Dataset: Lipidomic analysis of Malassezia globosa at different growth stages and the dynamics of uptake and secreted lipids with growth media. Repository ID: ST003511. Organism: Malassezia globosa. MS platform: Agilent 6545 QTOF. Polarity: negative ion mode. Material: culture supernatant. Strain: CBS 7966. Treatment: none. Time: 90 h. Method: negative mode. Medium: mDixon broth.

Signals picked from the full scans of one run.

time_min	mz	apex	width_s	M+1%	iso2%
7.93	262.038	1.0e3	4	-	-
7.94	173.011	1.1e3	10	-	-
7.94	605.409	1.0e3	4	-	-
7.95	160.010	1.2e3	4	-	-
7.95	451.293	9.6e2	18	-	-
7.96	173.028	1.0e3	4	-	-
7.96	161.004	9.6e2	8	-	-
7.97	235.023	1.2e3	13	-	-
7.98	132.013	1.8e3	5	-	-
7.98	218.031	1.4e3	2	-	-
7.99	232.013	1.8e3	22	-	-
7.99	269.250	1.4e3	3	25	-
8.00	220.027	1.7e3	3	-	-
8.00	156.014	1.2e3	17	-	-
8.00	159.025	9.9e2	2	-	-
8.01	203.034	1.1e3	3	-	-
8.04	531.318	1.2e3	4	-	-
8.04	161.003	1.0e3	1	-	-
8.06	148.008	1.2e3	4	-	-
8.10	219.028	1.7e3	2	-	-
8.11	104.997	1.3e3	3	-	-
8.12	161.005	9.6e2	11	-	-
8.13	709.153	1.0e3	22	-	-
8.15	136.863	1.4e3	7	-	-
8.15	190.020	1.7e3	4	-	-
8.16	129.021	1.7e3	11	-	-
8.16	146.013	1.6e3	2	-	-
8.17	115.921	1.7e3	2	-	-
8.17	231.012	1.2e3	3	-	-
8.18	125.900	1.4e3	4	-	-
8.18	245.028	1.0e3	8	-	-
8.18	170.833	2.2e3	19	-	-
8.20	207.010	1.1e3	3	-	-
8.22	249.021	1.9e3	18	-	-
8.22	248.024	1.7e3	16	-	-
8.23	128.002	1.1e3	3	-	-
8.23	516.322	1.1e3	3	-	-
8.26	113.003	2.2e3	4	-	-
8.28	191.016	1.7e3	10	-	-
8.28	246.027	1.8e3	10	-	-
8.29	516.326	1.2e3	4	-	-
8.31	176.020	9.2e2	8	-	-
8.31	311.297	1.0e3	2	-	-
8.33	168.836	1.4e3	12	-	-
8.34	104.021	1.0e3	6	-	-
8.35	235.022	1.3e3	2	-	-
8.36	708.523	2.1e3	4	50	-
8.37	221.024	9.5e2	11	-	-
8.38	146.012	1.6e3	5	-	-
8.39	143.902	1.5e3	2	-	-
8.40	187.004	2.2e3	21	-	-
8.41	234.026	1.2e3	7	-	-
8.44	159.022	1.0e3	3	-	-
8.44	129.001	9.7e2	4	-	-
8.45	231.013	1.1e3	10	-	-
8.46	201.022	2.0e3	22	-	-
8.47	123.902	1.7e3	4	-	-
8.48	233.009	2.4e3	38	-	-
8.50	175.021	1.6e3	5	-	-
8.50	128.998	1.3e3	3	-	-
8.50	103.002	1.5e3	12	-	-
8.51	147.009	2.1e3	9	-	-
8.51	112.007	1.4e3	4	-	-
8.52	247.063	9.5e2	3	-	-
8.52	128.001	1.5e3	2	-	-
8.52	218.032	1.3e3	2	-	-
8.53	161.004	1.3e3	10	-	-
8.53	245.030	9.7e2	5	-	-
8.56	186.007	1.7e3	6	-	-
8.58	530.321	1.1e3	9	-	-
8.58	231.013	9.2e2	9	-	-
8.61	160.010	1.1e3	2	-	-
8.62	247.025	1.7e3	14	-	-
8.62	247.062	9.5e2	4	-	-
8.62	128.998	1.0e3	4	-	-
8.66	104.021	1.1e3	4	-	-
8.67	115.921	1.6e3	8	-	-
8.67	486.292	1.5e3	5	-	-
8.67	470.281	1.3e3	5	-	-
8.67	465.343	1.1e3	3	-	-
8.68	311.170	2.1e3	5	-	-
8.68	479.359	2.0e3	3	-	-
8.68	459.327	1.9e3	4	48	50
8.68	417.324	1.9e3	5	40	-
8.68	415.269	1.2e3	5	-	-
8.68	480.360	1.1e3	2	-	-
8.68	441.287	9.3e2	4	-	-
8.68	313.079	1.8e3	3	-	-
8.68	293.179	1.7e3	4	-	-
8.68	458.281	1.1e3	6	-	-
8.68	166.041	9.9e2	4	-	-
8.68	485.296	9.5e2	6	-	-
8.68	415.323	9.5e2	4	-	-
8.69	442.286	2.6e3	4	-	-
8.69	487.289	2.3e3	4	-	-
8.69	239.060	1.6e3	4	-	-
8.69	223.029	1.6e3	3	-	-
8.69	459.277	1.4e3	6	-	-
8.70	416.326	9.8e2	7	-	-
8.71	471.277	1.6e3	6	38	-
8.71	207.011	9.9e2	9	-	-
8.71	265.149	1.1e3	8	-	-
8.71	107.025	1.1e3	6	-	-
8.72	443.264	1.1e3	3	-	-
8.72	105.017	1.5e3	6	-	-
8.72	119.025	1.2e3	6	-	-
8.74	249.021	1.6e3	9	-	-
8.74	143.901	1.4e3	4	-	-
8.74	129.021	1.9e3	2	-	-
8.74	172.831	1.9e3	2	-	-
8.74	235.024	1.2e3	5	-	-
8.76	103.002	1.5e3	5	-	-
8.77	246.027	1.3e3	7	-	-
8.77	148.008	1.1e3	3	-	-
8.77	233.029	9.2e2	4	-	-
8.78	174.007	2.3e3	8	-	-
8.78	220.027	1.1e3	6	-	-
8.78	231.012	1.3e3	3	-	-
8.79	734.541	9.7e2	2	-	-
8.80	734.536	1.2e3	4	70	-
8.81	247.025	1.7e3	5	-	-
8.81	156.014	1.3e3	4	-	-
8.81	221.024	9.8e2	6	-	-
8.82	461.311	1.2e3	10	-	-
8.83	685.526	1.0e3	3	-	-
8.84	710.539	1.4e3	4	47	-
8.84	684.522	1.4e3	5	-	-
8.84	337.206	9.3e2	9	-	-
8.84	115.921	2.0e3	7	-	-
8.84	645.512	1.8e3	4	54	-
8.85	309.281	2.1e3	5	-	-
8.85	451.293	1.2e3	9	-	-
8.86	239.059	2.0e3	4	-	-
8.86	139.007	1.1e3	8	-	-
8.86	716.549	1.0e3	3	-	-
8.86	513.329	1.0e3	5	-	-
8.86	339.201	2.2e3	6	-	-
8.86	313.080	1.4e3	4	-	-
8.86	166.041	1.0e3	3	-	-
8.87	418.326	1.1e3	4	42	-
8.87	293.178	1.9e3	6	-	-
8.87	223.029	1.8e3	4	-	-
8.88	415.324	1.0e3	7	-	-
8.88	416.326	9.6e2	5	-	-
8.89	182.988	2.0e3	7	-	-
8.89	326.189	9.7e2	8	-	-
8.89	255.234	1.0e3	25	-	-
8.90	417.323	2.4e3	5	-	-
8.90	109.041	1.0e3	12	-	-
8.92	107.025	1.3e3	4	-	-
8.93	125.900	1.7e3	3	-	-
8.93	132.923	1.4e3	9	-	-
8.93	230.014	1.1e3	3	-	-
8.93	220.027	1.0e3	2	-	-
8.93	489.307	9.3e2	2	-	-
8.94	186.007	2.3e3	6	-	-
8.95	489.320	1.3e3	17	-	-
8.95	221.025	9.3e2	8	-	-
8.96	221.010	9.5e2	2	-	-
8.97	247.026	1.6e3	4	-	-
8.99	671.527	1.1e3	4	-	-
9.00	159.022	9.9e2	4	-	-
9.01	263.035	9.2e2	2	-	-
9.03	174.828	9.3e2	8	-	-
9.03	113.003	1.6e3	8	-	-
9.04	116.025	1.2e3	8	-	-
9.04	191.016	1.6e3	6	-	-
9.07	231.014	1.0e3	8	-	-
9.08	129.021	2.0e3	7	-	-
9.08	172.831	1.8e3	2	-	-
9.08	159.023	1.0e3	3	-	-
9.08	201.023	1.9e3	4	-	-
9.08	112.007	1.0e3	3	-	-
9.09	147.009	2.0e3	19	-	-
9.09	218.929	1.6e3	3	-	-
9.10	247.062	1.1e3	5	-	-
9.10	206.015	9.7e2	16	-	-
9.11	128.002	1.3e3	2	-	-
9.11	593.481	9.4e2	6	-	-
9.12	219.028	1.4e3	4	-	-
9.13	311.297	1.1e3	4	-	-
9.13	235.023	1.0e3	10	-	-
9.14	428.288	9.6e2	5	-	-
9.14	737.183	1.1e3	13	-	-
9.15	643.496	1.1e3	4	-	-
9.15	128.997	1.5e3	3	-	-
9.15	457.299	9.5e2	9	-	-
9.17	245.029	1.0e3	4	-	-
9.19	915.602	9.8e2	5	77	-
9.20	129.002	9.5e2	4	-	-
9.20	221.023	1.1e3	3	-	-
9.23	234.026	1.3e3	15	-	-
9.24	146.012	1.7e3	7	-	-
9.24	112.007	1.3e3	3	-	-
9.24	784.172	1.3e3	11	73	33
9.24	177.001	9.5e2	11	-	-
9.25	149.004	1.2e3	3	-	-
9.25	738.184	1.0e3	5	-	-
9.26	461.310	9.9e2	7	-	-
9.26	811.185	9.5e2	7	-	-
